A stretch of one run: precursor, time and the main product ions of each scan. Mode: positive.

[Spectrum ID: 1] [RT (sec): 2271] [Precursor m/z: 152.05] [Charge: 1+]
| m/z (Th) | Intensity % |
| ----- | ----- |
| 152.0478 | 100 |
| 59.0740 | 19 |
| 58.0662 | 14 |

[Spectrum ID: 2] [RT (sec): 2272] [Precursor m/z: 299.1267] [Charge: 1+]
| m/z (Th) | Intensity % |
| ----- | ----- |
| 187.0019 | 100 |
| 130.9392 | 44 |
| 243.0641 | 12 |
| 153.0141 | 7 |
| 183.0772 | 4 |
| 57.0711 | 3 |
| 54.9494 | 3 |

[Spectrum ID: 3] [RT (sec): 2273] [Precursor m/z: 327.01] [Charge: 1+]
| m/z (Th) | Intensity % |
| ----- | ----- |
| 98.9849 | 100 |
| 174.9924 | 54 |
| 250.9997 | 9 |
| 55.0256 | 4 |

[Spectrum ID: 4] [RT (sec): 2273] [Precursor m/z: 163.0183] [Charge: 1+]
| m/z (Th) | Intensity % |
| ----- | ----- |
| 163.0188 | 100 |
| 105.0340 | 43 |
| 139.0188 | 8 |
| 133.9615 | 5 |
| 144.9685 | 5 |
| 154.8024 | 5 |
| 85.9141 | 5 |
| 112.8736 | 5 |

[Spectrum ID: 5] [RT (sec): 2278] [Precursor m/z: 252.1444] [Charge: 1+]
| m/z (Th) | Intensity % |
| ----- | ----- |
| 252.1442 | 100 |
| 104.1077 | 42 |
| 98.9851 | 34 |
| 132.1022 | 4 |
| 69.0344 | 4 |

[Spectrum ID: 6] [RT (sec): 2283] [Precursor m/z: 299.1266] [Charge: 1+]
| m/z (Th) | Intensity % |
| ----- | ----- |
| 187.0018 | 100 |
| 130.9391 | 44 |
| 243.0630 | 12 |
| 153.0138 | 5 |
| 57.0710 | 4 |
| 185.2251 | 3 |
| 105.0942 | 3 |
| 83.9128 | 3 |

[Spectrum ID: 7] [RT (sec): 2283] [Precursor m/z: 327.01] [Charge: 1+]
| m/z (Th) | Intensity % |
| ----- | ----- |
| 98.9850 | 100 |
| 174.9931 | 38 |
| 251.0013 | 23 |
| 183.0970 | 5 |
| 98.1171 | 4 |
| 83.0877 | 4 |
| 184.0265 | 3 |

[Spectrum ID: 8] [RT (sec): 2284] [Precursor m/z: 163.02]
| m/z (Th) | Intensity % |
| ----- | ----- |
| 163.0187 | 100 |
| 105.0345 | 22 |
| 139.0186 | 9 |
| 121.0085 | 5 |
| 89.1240 | 4 |

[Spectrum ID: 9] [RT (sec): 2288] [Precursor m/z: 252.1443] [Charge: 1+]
| m/z (Th) | Intensity % |
| ----- | ----- |
| 252.1443 | 100 |
| 98.9851 | 49 |
| 104.1077 | 41 |
| 132.1032 | 4 |
| 89.1152 | 3 |
| 62.9166 | 3 |

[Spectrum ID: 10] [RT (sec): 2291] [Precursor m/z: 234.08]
| m/z (Th) | Intensity % |
| ----- | ----- |
| 234.0773 | 100 |
| 144.9931 | 62 |
| 128.9542 | 38 |
| 88.0223 | 14 |
| 179.1069 | 12 |
| 112.0741 | 11 |
| 219.8918 | 8 |
| 194.1491 | 6 |

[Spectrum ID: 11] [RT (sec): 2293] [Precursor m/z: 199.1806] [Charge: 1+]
| m/z (Th) | Intensity % |
| ----- | ----- |
| 74.0974 | 100 |
| 199.1817 | 66 |
| 100.0764 | 30 |
| 111.1176 | 26 |
| 69.0709 | 25 |
| 154.1340 | 4 |
| 95.0612 | 3 |
| 59.9375 | 3 |
| 76.0443 | 3 |
| 55.0553 | 2 |

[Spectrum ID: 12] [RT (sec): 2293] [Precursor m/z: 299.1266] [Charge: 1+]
| m/z (Th) | Intensity % |
| ----- | ----- |
| 187.0018 | 100 |
| 130.9390 | 50 |
| 243.0646 | 19 |
| 153.0144 | 4 |
| 57.0710 | 4 |
| 112.0608 | 3 |
| 296.8708 | 3 |
| 61.8918 | 3 |

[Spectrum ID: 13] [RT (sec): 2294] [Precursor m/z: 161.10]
| m/z (Th) | Intensity % |
| ----- | ----- |
| 161.0966 | 100 |
| 119.0197 | 28 |
| 133.0655 | 11 |
| 130.0435 | 6 |
| 72.9696 | 5 |
| 84.9556 | 5 |
| 77.0990 | 5 |

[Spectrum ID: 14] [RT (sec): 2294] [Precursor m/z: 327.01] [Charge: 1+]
| m/z (Th) | Intensity % |
| ----- | ----- |
| 98.9850 | 100 |
| 174.9931 | 36 |
| 251.0005 | 22 |
| 139.1797 | 5 |
| 212.8624 | 4 |
| 163.1816 | 4 |
| 288.0960 | 4 |
| 125.1037 | 4 |

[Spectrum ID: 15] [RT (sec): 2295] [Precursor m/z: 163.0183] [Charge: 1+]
| m/z (Th) | Intensity % |
| ----- | ----- |
| 163.0186 | 100 |
| 105.0343 | 29 |
| 139.0192 | 7 |
| 121.0663 | 5 |
| 102.1333 | 4 |
| 84.9464 | 4 |

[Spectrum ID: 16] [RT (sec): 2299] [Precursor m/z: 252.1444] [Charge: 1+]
| m/z (Th) | Intensity % |
| ----- | ----- |
| 252.1447 | 100 |
| 104.1079 | 47 |
| 98.9850 | 43 |
| 132.1024 | 6 |
| 246.8184 | 3 |

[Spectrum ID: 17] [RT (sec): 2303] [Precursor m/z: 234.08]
| m/z (Th) | Intensity % |
| ----- | ----- |
| 234.0777 | 100 |
| 144.9936 | 69 |
| 112.0738 | 34 |
| 128.9543 | 32 |
| 88.0225 | 9 |
| 175.9812 | 7 |
| 56.0753 | 5 |

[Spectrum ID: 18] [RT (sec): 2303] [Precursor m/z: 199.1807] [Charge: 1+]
| m/z (Th) | Intensity % |
| ----- | ----- |
| 74.0974 | 100 |
| 199.1814 | 77 |
| 111.1175 | 37 |
| 100.0764 | 36 |
| 69.0707 | 28 |
| 83.0866 | 5 |
| 95.0612 | 4 |
| 159.9771 | 3 |

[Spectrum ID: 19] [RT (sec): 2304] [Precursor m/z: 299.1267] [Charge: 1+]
| m/z (Th) | Intensity % |
| ----- | ----- |
| 187.0016 | 100 |
| 130.9389 | 41 |
| 243.0642 | 17 |
| 212.8414 | 4 |
| 243.8163 | 4 |
| 284.1764 | 3 |
| 79.8900 | 3 |
| 57.0707 | 3 |
| 270.0351 | 3 |
| 85.0885 | 3 |

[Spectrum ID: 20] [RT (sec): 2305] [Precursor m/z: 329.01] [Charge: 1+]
| m/z (Th) | Intensity % |
| ----- | ----- |
| 98.9850 | 100 |
| 174.9930 | 38 |
| 176.9898 | 17 |
| 252.9965 | 15 |
| 155.9629 | 4 |
| 172.8727 | 4 |
| 52.9042 | 4 |
| 185.2307 | 3 |

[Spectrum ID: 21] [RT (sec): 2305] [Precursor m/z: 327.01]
| m/z (Th) | Intensity % |
| ----- | ----- |
| 98.9850 | 100 |
| 174.9926 | 61 |
| 251.0003 | 20 |
| 251.9991 | 5 |
| 93.9876 | 5 |

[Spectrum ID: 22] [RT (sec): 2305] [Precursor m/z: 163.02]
| m/z (Th) | Intensity % |
| ----- | ----- |
| 163.0189 | 100 |
| 105.0344 | 33 |
| 139.0188 | 10 |
| 121.0083 | 7 |
| 137.9744 | 6 |
| 83.9842 | 5 |
| 130.9900 | 5 |

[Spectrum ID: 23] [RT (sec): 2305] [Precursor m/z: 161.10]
| m/z (Th) | Intensity % |
| ----- | ----- |
| 161.0967 | 100 |
| 119.0197 | 30 |
| 133.0655 | 22 |
| 137.0303 | 8 |
| 140.0562 | 5 |

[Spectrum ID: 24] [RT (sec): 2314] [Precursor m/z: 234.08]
| m/z (Th) | Intensity % |
| ----- | ----- |
| 144.9935 | 100 |
| 234.0768 | 97 |
| 128.9541 | 64 |
| 112.0741 | 16 |
| 212.7682 | 9 |

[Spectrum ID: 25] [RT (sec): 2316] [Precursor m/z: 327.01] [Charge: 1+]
| m/z (Th) | Intensity % |
| ----- | ----- |
| 98.9849 | 100 |
| 174.9928 | 45 |
| 251.0013 | 16 |
| 274.7998 | 5 |
| 122.9924 | 4 |
| 275.9245 | 4 |
| 85.0506 | 4 |
| 91.8908 | 4 |
| 241.2410 | 4 |

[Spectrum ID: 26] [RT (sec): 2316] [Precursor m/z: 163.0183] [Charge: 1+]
| m/z (Th) | Intensity % |
| ----- | ----- |
| 163.0186 | 100 |
| 105.0342 | 22 |
| 121.0085 | 5 |
| 139.0184 | 5 |

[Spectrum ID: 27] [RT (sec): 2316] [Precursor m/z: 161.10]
| m/z (Th) | Intensity % |
| ----- | ----- |
| 161.0968 | 100 |
| 119.0197 | 32 |
| 133.0655 | 10 |
| 137.0298 | 9 |
| 107.1465 | 6 |
| 73.9291 | 6 |
| 103.0894 | 5 |

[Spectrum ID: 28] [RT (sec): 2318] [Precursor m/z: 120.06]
| m/z (Th) | Intensity % |
| ----- | ----- |
| 120.0563 | 100 |
| 91.0551 | 18 |
| 93.0704 | 6 |
| 92.0508 | 5 |
| 74.0891 | 4 |

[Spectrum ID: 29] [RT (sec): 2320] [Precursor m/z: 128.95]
| m/z (Th) | Intensity % |
| ----- | ----- |
| 62.9828 | 100 |
| 55.0554 | 83 |
| 69.0709 | 33 |
| 83.0863 | 27 |

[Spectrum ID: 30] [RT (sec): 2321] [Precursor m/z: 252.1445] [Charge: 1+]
| m/z (Th) | Intensity % |
| ----- | ----- |
| 252.1444 | 100 |
| 98.9850 | 60 |
| 104.1077 | 36 |
| 176.1633 | 4 |
| 69.0347 | 4 |

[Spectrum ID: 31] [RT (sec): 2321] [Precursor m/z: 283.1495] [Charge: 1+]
| m/z (Th) | Intensity % |
| ----- | ----- |
| 114.9620 | 100 |
| 171.0246 | 38 |
| 213.8194 | 7 |
| 212.8483 | 7 |
| 55.9899 | 6 |

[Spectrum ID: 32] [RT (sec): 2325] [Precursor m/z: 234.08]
| m/z (Th) | Intensity % |
| ----- | ----- |
| 234.0764 | 100 |
| 144.9935 | 76 |
| 128.9538 | 44 |
| 179.1080 | 22 |
| 88.0224 | 13 |
| 112.0740 | 12 |
| 144.9835 | 10 |
| 66.0089 | 9 |
| 68.0643 | 9 |

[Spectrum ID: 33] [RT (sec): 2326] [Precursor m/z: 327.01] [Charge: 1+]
| m/z (Th) | Intensity % |
| ----- | ----- |
| 98.9850 | 100 |
| 174.9926 | 54 |
| 251.0000 | 18 |
| 191.7704 | 5 |
| 321.9591 | 5 |
| 95.0486 | 4 |

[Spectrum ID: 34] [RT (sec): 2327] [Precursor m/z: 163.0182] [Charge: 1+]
| m/z (Th) | Intensity % |
| ----- | ----- |
| 163.0188 | 100 |
| 105.0342 | 26 |
| 139.0186 | 9 |
| 121.0172 | 5 |

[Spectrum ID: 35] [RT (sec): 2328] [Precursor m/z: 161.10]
| m/z (Th) | Intensity % |
| ----- | ----- |
| 161.0968 | 100 |
| 119.0195 | 35 |
| 133.0655 | 10 |
| 137.0303 | 10 |
| 134.0686 | 6 |
| 102.0012 | 6 |

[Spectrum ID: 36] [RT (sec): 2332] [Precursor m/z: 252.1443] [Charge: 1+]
| m/z (Th) | Intensity % |
| ----- | ----- |
| 252.1447 | 100 |
| 98.9850 | 55 |
| 104.1077 | 36 |
| 59.0502 | 5 |
| 176.9903 | 4 |
| 203.1900 | 4 |
| 146.9956 | 3 |
| 99.9889 | 3 |
| 85.9886 | 3 |
| 97.9332 | 3 |

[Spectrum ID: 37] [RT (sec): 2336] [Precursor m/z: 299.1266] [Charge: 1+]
| m/z (Th) | Intensity % |
| ----- | ----- |
| 187.0018 | 100 |
| 130.9390 | 37 |
| 243.0645 | 20 |
| 153.0138 | 5 |
| 268.0880 | 3 |
| 135.8723 | 3 |

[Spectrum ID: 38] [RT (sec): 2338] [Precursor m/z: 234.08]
| m/z (Th) | Intensity % |
| ----- | ----- |
| 144.9934 | 100 |
| 128.9541 | 29 |
| 112.0740 | 24 |
| 88.0225 | 21 |
| 230.1684 | 13 |
| 69.9820 | 11 |

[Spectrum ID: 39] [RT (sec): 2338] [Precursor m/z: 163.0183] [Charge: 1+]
| m/z (Th) | Intensity % |
| ----- | ----- |
| 163.0188 | 100 |
| 105.0344 | 29 |
| 139.0188 | 7 |
| 52.9092 | 4 |

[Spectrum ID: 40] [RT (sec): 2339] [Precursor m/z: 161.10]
| m/z (Th) | Intensity % |
| ----- | ----- |
| 161.0969 | 100 |
| 119.0195 | 36 |
| 137.0299 | 11 |
| 133.0655 | 9 |
| 101.0089 | 7 |
| 124.1277 | 7 |
| 72.0938 | 7 |
| 53.0204 | 6 |
| 154.0493 | 6 |
| 51.0143 | 5 |

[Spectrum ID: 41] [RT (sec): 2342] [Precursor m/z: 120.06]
| m/z (Th) | Intensity % |
| ----- | ----- |
| 120.0562 | 100 |
| 91.0550 | 24 |
| 65.0394 | 4 |

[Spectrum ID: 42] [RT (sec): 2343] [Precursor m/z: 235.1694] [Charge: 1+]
| m/z (Th) | Intensity % |
| ----- | ----- |
| 235.1699 | 100 |
| 128.9539 | 13 |
| 179.1076 | 10 |
| 57.0709 | 10 |

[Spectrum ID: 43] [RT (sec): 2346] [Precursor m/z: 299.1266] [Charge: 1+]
| m/z (Th) | Intensity % |
| ----- | ----- |
| 187.0015 | 100 |
| 130.9390 | 43 |
| 243.0640 | 14 |
| 153.0145 | 8 |
| 212.8486 | 4 |
| 57.0709 | 4 |
| 158.1382 | 3 |
| 60.9663 | 3 |

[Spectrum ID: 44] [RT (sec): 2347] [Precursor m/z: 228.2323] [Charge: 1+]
| m/z (Th) | Intensity % |
| ----- | ----- |
| 228.2327 | 100 |
| 83.0863 | 24 |
| 114.9621 | 12 |
| 111.0443 | 10 |
| 150.0811 | 6 |

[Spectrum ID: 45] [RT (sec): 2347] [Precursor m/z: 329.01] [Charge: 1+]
| m/z (Th) | Intensity % |
| ----- | ----- |
| 98.9850 | 100 |
| 174.9928 | 34 |
| 252.9974 | 15 |
| 176.9899 | 7 |
| 147.0056 | 4 |
| 212.8445 | 4 |
| 147.8645 | 4 |
| 133.1430 | 3 |
| 101.1153 | 3 |
| 62.9265 | 3 |

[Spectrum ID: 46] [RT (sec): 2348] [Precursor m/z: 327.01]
| m/z (Th) | Intensity % |
| ----- | ----- |
| 98.9851 | 100 |
| 174.9930 | 44 |
| 251.0003 | 10 |
| 212.8471 | 6 |
| 241.9042 | 5 |
| 245.0411 | 5 |
| 315.1588 | 5 |
| 57.9552 | 4 |
| 57.0677 | 3 |

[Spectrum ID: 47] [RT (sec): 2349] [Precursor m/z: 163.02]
| m/z (Th) | Intensity % |
| ----- | ----- |
| 163.0188 | 100 |
| 105.0342 | 21 |
| 139.0183 | 9 |
| 89.9537 | 4 |
| 92.0841 | 4 |
| 67.0585 | 3 |

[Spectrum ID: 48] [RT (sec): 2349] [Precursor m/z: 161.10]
| m/z (Th) | Intensity % |
| ----- | ----- |
| 161.0965 | 100 |
| 119.0196 | 29 |
| 133.0654 | 12 |
| 137.0305 | 7 |
| 128.0946 | 5 |
| 51.9869 | 5 |
| 59.0070 | 4 |

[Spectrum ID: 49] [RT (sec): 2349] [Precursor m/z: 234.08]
| m/z (Th) | Intensity % |
| ----- | ----- |
| 234.0770 | 100 |
| 144.9932 | 84 |
| 128.9543 | 44 |
| 179.1069 | 13 |
| 112.0740 | 12 |
| 88.0229 | 10 |

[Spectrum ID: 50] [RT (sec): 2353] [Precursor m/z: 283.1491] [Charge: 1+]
| m/z (Th) | Intensity % |
| ----- | ----- |
| 114.9621 | 100 |
| 171.0245 | 30 |
| 88.0759 | 6 |
| 68.9815 | 5 |

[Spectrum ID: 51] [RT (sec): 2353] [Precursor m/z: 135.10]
| m/z (Th) | Intensity % |
| ----- | ----- |
| 107.0861 | 100 |
| 107.0499 | 52 |
| 119.8981 | 45 |
| 57.0438 | 38 |

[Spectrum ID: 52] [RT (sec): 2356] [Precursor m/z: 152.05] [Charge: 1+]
| m/z (Th) | Intensity % |
| ----- | ----- |
| 152.0477 | 100 |
| 59.0740 | 18 |
| 58.0663 | 16 |
| 78.1135 | 2 |
| 97.8551 | 2 |

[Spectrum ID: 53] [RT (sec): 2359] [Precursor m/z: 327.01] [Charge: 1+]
| m/z (Th) | Intensity % |
| ----- | ----- |
| 98.9850 | 100 |
| 174.9922 | 37 |
| 251.0009 | 23 |
| 254.0830 | 4 |
| 68.9598 | 3 |
| 94.0848 | 3 |

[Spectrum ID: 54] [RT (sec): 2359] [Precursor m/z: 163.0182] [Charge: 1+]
| m/z (Th) | Intensity % |
| ----- | ----- |
| 163.0187 | 100 |
| 105.0343 | 27 |
| 139.0183 | 8 |
| 121.0084 | 6 |
| 70.0645 | 4 |

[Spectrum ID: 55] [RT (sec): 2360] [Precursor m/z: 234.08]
| m/z (Th) | Intensity % |
| ----- | ----- |
| 144.9934 | 100 |
| 128.9539 | 74 |
| 179.1063 | 16 |
| 205.1219 | 13 |
| 149.0610 | 12 |
| 65.9793 | 10 |

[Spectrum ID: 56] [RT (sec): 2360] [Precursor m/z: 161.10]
| m/z (Th) | Intensity % |
| ----- | ----- |
| 161.0965 | 100 |
| 119.0195 | 32 |
| 133.0651 | 23 |
| 137.0297 | 8 |
| 108.9181 | 6 |
| 53.8973 | 5 |

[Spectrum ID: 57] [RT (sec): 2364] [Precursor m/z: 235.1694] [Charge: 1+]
| m/z (Th) | Intensity % |
| ----- | ----- |
| 235.1701 | 100 |
| 128.9543 | 13 |
| 179.1066 | 3 |
| 57.0711 | 3 |
| 159.1992 | 3 |
| 144.9942 | 3 |
| 200.7921 | 2 |
| 192.0275 | 2 |
| 59.9829 | 2 |

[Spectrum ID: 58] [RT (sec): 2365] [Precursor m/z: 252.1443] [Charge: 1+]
| m/z (Th) | Intensity % |
| ----- | ----- |
| 252.1442 | 100 |
| 98.9849 | 54 |
| 104.1078 | 43 |
| 132.1025 | 7 |
| 107.0521 | 4 |

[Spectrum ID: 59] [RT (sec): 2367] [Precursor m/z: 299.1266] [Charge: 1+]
| m/z (Th) | Intensity % |
| ----- | ----- |
| 187.0016 | 100 |
| 130.9390 | 45 |
| 243.0644 | 13 |
| 57.0710 | 4 |
| 118.9757 | 3 |
| 111.0273 | 3 |
| 62.0325 | 3 |
| 55.0721 | 2 |

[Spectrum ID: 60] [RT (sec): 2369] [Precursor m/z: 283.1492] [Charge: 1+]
| m/z (Th) | Intensity % |
| ----- | ----- |
| 114.9619 | 100 |
| 171.0246 | 28 |
| 140.9154 | 7 |

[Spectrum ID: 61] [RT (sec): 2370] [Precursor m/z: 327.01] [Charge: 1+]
| m/z (Th) | Intensity % |
| ----- | ----- |
| 98.9850 | 100 |
| 174.9925 | 47 |
| 251.0003 | 19 |

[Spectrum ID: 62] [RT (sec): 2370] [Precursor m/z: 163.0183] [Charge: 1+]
| m/z (Th) | Intensity % |
| ----- | ----- |
| 163.0186 | 100 |
| 105.0344 | 26 |
| 139.0184 | 6 |
| 125.9081 | 5 |
| 52.9850 | 4 |
| 74.0358 | 4 |
| 51.0007 | 4 |

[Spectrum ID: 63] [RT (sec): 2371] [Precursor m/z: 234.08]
| m/z (Th) | Intensity % |
| ----- | ----- |
| 234.0769 | 100 |
| 144.9931 | 76 |
| 128.9541 | 55 |
| 112.0740 | 20 |
| 88.0224 | 14 |
| 92.0173 | 11 |
| 94.1148 | 9 |
| 116.0122 | 9 |

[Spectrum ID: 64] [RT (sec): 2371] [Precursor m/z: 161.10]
| m/z (Th) | Intensity % |
| ----- | ----- |
| 161.0967 | 100 |
| 119.0195 | 43 |
| 133.0658 | 8 |
| 89.1558 | 7 |
| 65.8338 | 6 |
| 142.3885 | 6 |
| 51.7453 | 5 |

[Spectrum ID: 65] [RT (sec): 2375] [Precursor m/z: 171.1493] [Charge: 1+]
| m/z (Th) | Intensity % |
| ----- | ----- |
| 171.1497 | 100 |
| 89.0718 | 59 |
| 72.0453 | 28 |
| 83.0864 | 7 |
| 114.9620 | 1 |

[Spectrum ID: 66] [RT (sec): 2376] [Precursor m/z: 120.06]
| m/z (Th) | Intensity % |
| ----- | ----- |
| 120.0563 | 100 |
| 91.0550 | 20 |
| 93.0708 | 5 |
| 65.0395 | 4 |
| 97.0089 | 4 |

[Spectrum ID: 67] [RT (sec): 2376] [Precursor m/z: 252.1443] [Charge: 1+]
| m/z (Th) | Intensity % |
| ----- | ----- |
| 252.1440 | 100 |
| 98.9850 | 45 |
| 104.1079 | 28 |
| 219.8134 | 4 |
| 232.0758 | 4 |
| 59.0503 | 3 |

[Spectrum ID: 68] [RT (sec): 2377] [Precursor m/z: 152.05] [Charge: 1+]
| m/z (Th) | Intensity % |
| ----- | ----- |
| 152.0477 | 100 |
| 59.0740 | 16 |
| 58.0662 | 15 |
| 107.0861 | 3 |
| 118.9092 | 1 |
| 55.0260 | 1 |

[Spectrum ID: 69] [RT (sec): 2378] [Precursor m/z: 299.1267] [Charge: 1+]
| m/z (Th) | Intensity % |
| ----- | ----- |
| 187.0016 | 100 |
| 130.9389 | 41 |
| 243.0645 | 14 |
| 153.0139 | 5 |
| 90.9649 | 3 |
| 57.0710 | 3 |

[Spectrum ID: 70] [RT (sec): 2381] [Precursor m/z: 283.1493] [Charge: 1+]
| m/z (Th) | Intensity % |
| ----- | ----- |
| 114.9618 | 100 |
| 171.0246 | 24 |
| 208.9471 | 7 |

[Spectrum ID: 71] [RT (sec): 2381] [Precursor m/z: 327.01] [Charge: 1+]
| m/z (Th) | Intensity % |
| ----- | ----- |
| 98.9850 | 100 |
| 174.9926 | 41 |
| 251.0004 | 16 |
| 161.1679 | 4 |
| 179.0556 | 3 |
| 131.1053 | 3 |
| 113.9184 | 3 |
| 126.0821 | 3 |

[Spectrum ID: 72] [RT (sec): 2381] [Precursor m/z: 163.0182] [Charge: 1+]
| m/z (Th) | Intensity % |
| ----- | ----- |
| 163.0185 | 100 |
| 105.0342 | 32 |
| 139.0182 | 8 |
| 121.0658 | 6 |
| 144.0414 | 5 |

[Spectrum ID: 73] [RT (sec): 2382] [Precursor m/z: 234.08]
| m/z (Th) | Intensity % |
| ----- | ----- |
| 144.9931 | 100 |
| 128.9541 | 81 |
| 234.0777 | 74 |
| 179.1077 | 21 |
| 164.8113 | 15 |
| 218.2107 | 13 |
| 88.0225 | 13 |
| 112.0735 | 12 |
| 60.9930 | 10 |

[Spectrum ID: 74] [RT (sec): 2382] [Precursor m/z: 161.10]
| m/z (Th) | Intensity % |
| ----- | ----- |
| 161.0967 | 100 |
| 119.0194 | 33 |
| 133.0653 | 10 |
| 66.0615 | 5 |

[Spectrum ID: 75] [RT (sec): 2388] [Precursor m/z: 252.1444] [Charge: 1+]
| m/z (Th) | Intensity % |
| ----- | ----- |
| 252.1443 | 100 |
| 98.9849 | 48 |
| 104.1077 | 42 |
| 69.0346 | 5 |
| 91.0312 | 4 |
| 59.0502 | 4 |
| 221.8631 | 4 |
| 186.8402 | 4 |
| 186.0801 | 3 |
| 192.0902 | 3 |

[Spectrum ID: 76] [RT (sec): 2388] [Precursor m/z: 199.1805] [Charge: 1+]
| m/z (Th) | Intensity % |
| ----- | ----- |
| 74.0974 | 100 |
| 199.1815 | 79 |
| 100.0764 | 28 |
| 69.0708 | 25 |
| 111.1176 | 23 |

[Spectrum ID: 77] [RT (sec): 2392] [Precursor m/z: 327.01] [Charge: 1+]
| m/z (Th) | Intensity % |
| ----- | ----- |
| 98.9849 | 100 |
| 174.9932 | 47 |
| 251.0005 | 14 |
| 212.8535 | 4 |
| 89.9290 | 4 |
| 122.0529 | 4 |
| 200.8746 | 3 |
| 75.8949 | 3 |
| 59.9790 | 3 |

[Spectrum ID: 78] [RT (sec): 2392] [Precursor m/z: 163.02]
| m/z (Th) | Intensity % |
| ----- | ----- |
| 163.0188 | 100 |
| 105.0343 | 34 |
| 157.2044 | 6 |

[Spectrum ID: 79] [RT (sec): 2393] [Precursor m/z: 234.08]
| m/z (Th) | Intensity % |
| ----- | ----- |
| 234.0775 | 100 |
| 144.9935 | 86 |
| 128.9540 | 74 |
| 88.0223 | 18 |
| 179.1060 | 18 |
| 112.0742 | 18 |
| 146.1208 | 11 |
| 136.9861 | 9 |

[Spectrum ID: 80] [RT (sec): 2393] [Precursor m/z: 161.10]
| m/z (Th) | Intensity % |
| ----- | ----- |
| 161.0968 | 100 |
| 119.0196 | 44 |
| 133.0654 | 12 |
| 79.9275 | 5 |
| 93.9506 | 5 |

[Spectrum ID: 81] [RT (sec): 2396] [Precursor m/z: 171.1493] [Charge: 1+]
| m/z (Th) | Intensity % |
| ----- | ----- |
| 171.1497 | 100 |
| 89.0718 | 60 |
| 72.0454 | 25 |
| 83.0863 | 7 |

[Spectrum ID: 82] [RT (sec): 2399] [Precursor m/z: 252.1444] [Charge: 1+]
| m/z (Th) | Intensity % |
| ----- | ----- |
| 252.1446 | 100 |
| 98.9850 | 61 |
| 104.1076 | 46 |
| 69.0344 | 4 |

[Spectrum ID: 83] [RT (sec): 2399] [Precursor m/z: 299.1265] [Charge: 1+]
| m/z (Th) | Intensity % |
| ----- | ----- |
| 187.0016 | 100 |
| 130.9392 | 58 |
| 243.0646 | 16 |
| 153.0144 | 6 |
| 57.0711 | 4 |
| 187.8347 | 4 |
| 82.0817 | 3 |
| 57.0794 | 3 |

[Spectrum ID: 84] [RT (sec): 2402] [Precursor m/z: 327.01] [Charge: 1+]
| m/z (Th) | Intensity % |
| ----- | ----- |
| 98.9850 | 100 |
| 174.9926 | 46 |
| 251.0012 | 15 |
| 249.7194 | 4 |
| 263.2995 | 3 |

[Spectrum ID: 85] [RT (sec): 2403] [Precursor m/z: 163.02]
| m/z (Th) | Intensity % |
| ----- | ----- |
| 163.0187 | 100 |
| 105.0344 | 25 |
| 139.0186 | 5 |
| 111.1151 | 5 |
| 73.0616 | 4 |

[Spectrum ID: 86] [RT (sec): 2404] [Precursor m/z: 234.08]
| m/z (Th) | Intensity % |
| ----- | ----- |
| 234.0764 | 100 |
| 128.9544 | 90 |
| 144.9936 | 62 |
| 112.0740 | 14 |
| 179.1069 | 12 |
| 88.0226 | 11 |
| 204.8729 | 11 |
| 189.2074 | 9 |
| 76.9446 | 8 |

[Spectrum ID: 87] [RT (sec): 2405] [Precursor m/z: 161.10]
| m/z (Th) | Intensity % |
| ----- | ----- |
| 161.0966 | 100 |
| 119.0197 | 37 |
| 133.0651 | 23 |
| 105.0707 | 7 |
| 137.0298 | 6 |
| 97.9040 | 6 |
| 67.0250 | 5 |
| 69.0967 | 5 |

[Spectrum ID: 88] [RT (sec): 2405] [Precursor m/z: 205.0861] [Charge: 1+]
| m/z (Th) | Intensity % |
| ----- | ----- |
| 149.0239 | 100 |
| 57.0710 | 15 |
| 116.0534 | 14 |
| 126.6195 | 3 |
| 89.2891 | 3 |
| 72.1837 | 3 |
| 74.1727 | 2 |
| 102.6580 | 2 |
| 75.5460 | 2 |
| 79.8314 | 2 |

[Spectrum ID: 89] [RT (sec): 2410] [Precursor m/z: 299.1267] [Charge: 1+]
| m/z (Th) | Intensity % |
| ----- | ----- |
| 187.0017 | 100 |
| 130.9391 | 36 |
| 243.0645 | 13 |
| 153.0140 | 7 |
| 57.0708 | 4 |
| 101.0264 | 3 |

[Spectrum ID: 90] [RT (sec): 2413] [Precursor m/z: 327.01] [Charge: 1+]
| m/z (Th) | Intensity % |
| ----- | ----- |
| 98.9851 | 100 |
| 174.9929 | 49 |
| 251.0004 | 9 |
| 160.1167 | 4 |
| 132.9362 | 4 |
| 141.1121 | 4 |
| 65.0732 | 4 |
| 74.0524 | 3 |
| 66.0266 | 3 |

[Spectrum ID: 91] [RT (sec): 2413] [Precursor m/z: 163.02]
| m/z (Th) | Intensity % |
| ----- | ----- |
| 163.0187 | 100 |
| 105.0344 | 28 |
| 139.0191 | 10 |
| 121.0085 | 6 |
| 80.0108 | 4 |
| 53.9293 | 3 |

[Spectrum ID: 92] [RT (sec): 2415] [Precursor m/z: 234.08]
| m/z (Th) | Intensity % |
| ----- | ----- |
| 234.0771 | 100 |
| 128.9540 | 77 |
| 144.9937 | 77 |
| 112.0737 | 14 |
| 149.0613 | 12 |
| 122.0863 | 12 |
| 88.0220 | 11 |
| 67.0038 | 8 |

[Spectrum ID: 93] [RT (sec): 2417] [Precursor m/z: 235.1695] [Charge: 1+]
| m/z (Th) | Intensity % |
| ----- | ----- |
| 235.1701 | 100 |
| 128.9542 | 13 |
| 179.1077 | 12 |
| 57.0712 | 5 |
| 215.7582 | 2 |
| 156.9084 | 2 |
| 83.0629 | 2 |
| 85.0177 | 2 |

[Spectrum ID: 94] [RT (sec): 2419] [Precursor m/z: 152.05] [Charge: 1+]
| m/z (Th) | Intensity % |
| ----- | ----- |
| 152.0478 | 100 |
| 59.0740 | 22 |
| 58.0663 | 16 |
| 135.1175 | 3 |
| 109.1023 | 2 |

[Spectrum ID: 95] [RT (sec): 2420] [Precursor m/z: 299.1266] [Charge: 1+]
| m/z (Th) | Intensity % |
| ----- | ----- |
| 187.0017 | 100 |
| 130.9390 | 39 |
| 243.0648 | 13 |
| 153.0141 | 7 |
| 57.0707 | 3 |
| 74.8982 | 3 |
| 57.0581 | 3 |

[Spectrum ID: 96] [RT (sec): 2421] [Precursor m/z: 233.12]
| m/z (Th) | Intensity % |
| ----- | ----- |
| 205.1230 | 100 |
| 149.0603 | 71 |
| 233.1178 | 58 |
| 144.9933 | 21 |
| 206.1263 | 8 |
| 69.0345 | 6 |
| 112.0739 | 3 |
| 150.0639 | 2 |
| 121.0287 | 2 |

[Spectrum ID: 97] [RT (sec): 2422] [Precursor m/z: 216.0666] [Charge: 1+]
| m/z (Th) | Intensity % |
| ----- | ----- |
| 144.9934 | 100 |
| 216.0675 | 19 |
| 155.0705 | 7 |
| 74.0973 | 5 |
| 173.0809 | 5 |
| 174.9808 | 3 |
| 177.9260 | 3 |
| 52.0378 | 3 |

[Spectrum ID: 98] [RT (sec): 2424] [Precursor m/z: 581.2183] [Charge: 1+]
| m/z (Th) | Intensity % |
| ----- | ----- |
| 302.1039 | 100 |
| 581.2195 | 27 |
| 144.9935 | 17 |
| 180.0997 | 7 |
| 303.1078 | 6 |
| 113.0602 | 5 |
| 487.4554 | 4 |
| 212.8516 | 4 |
| 72.0818 | 3 |
| 52.9126 | 3 |

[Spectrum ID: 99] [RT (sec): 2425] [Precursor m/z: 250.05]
| m/z (Th) | Intensity % |
| ----- | ----- |
| 233.1179 | 100 |
| 250.0513 | 50 |
| 98.9849 | 46 |
| 205.1228 | 39 |
| 160.9673 | 25 |
| 149.0601 | 16 |
| 144.9931 | 7 |
| 81.0708 | 5 |
| 232.0618 | 5 |
| 121.1016 | 4 |

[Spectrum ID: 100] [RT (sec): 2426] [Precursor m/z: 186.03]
| m/z (Th) | Intensity % |
| ----- | ----- |
| 163.0186 | 100 |
| 181.0293 | 83 |
| 88.0224 | 44 |
| 138.0556 | 4 |
| 130.9388 | 3 |
| 83.0866 | 3 |
| 182.0327 | 3 |
| 144.0660 | 2 |
| 105.0486 | 2 |

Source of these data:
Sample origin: Rhodospirillales_bacterium
Mass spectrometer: Q Exactive
Study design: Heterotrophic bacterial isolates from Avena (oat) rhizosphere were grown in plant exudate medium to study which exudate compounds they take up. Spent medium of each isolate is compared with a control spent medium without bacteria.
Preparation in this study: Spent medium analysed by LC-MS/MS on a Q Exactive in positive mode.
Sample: strain: URHD0017; treatment: bacterial isolate incubation in plant exudates; method: Q Exactive, positive mode, LC-MS/MS; material: spent medium
Title: Avena isolates exudates uptake
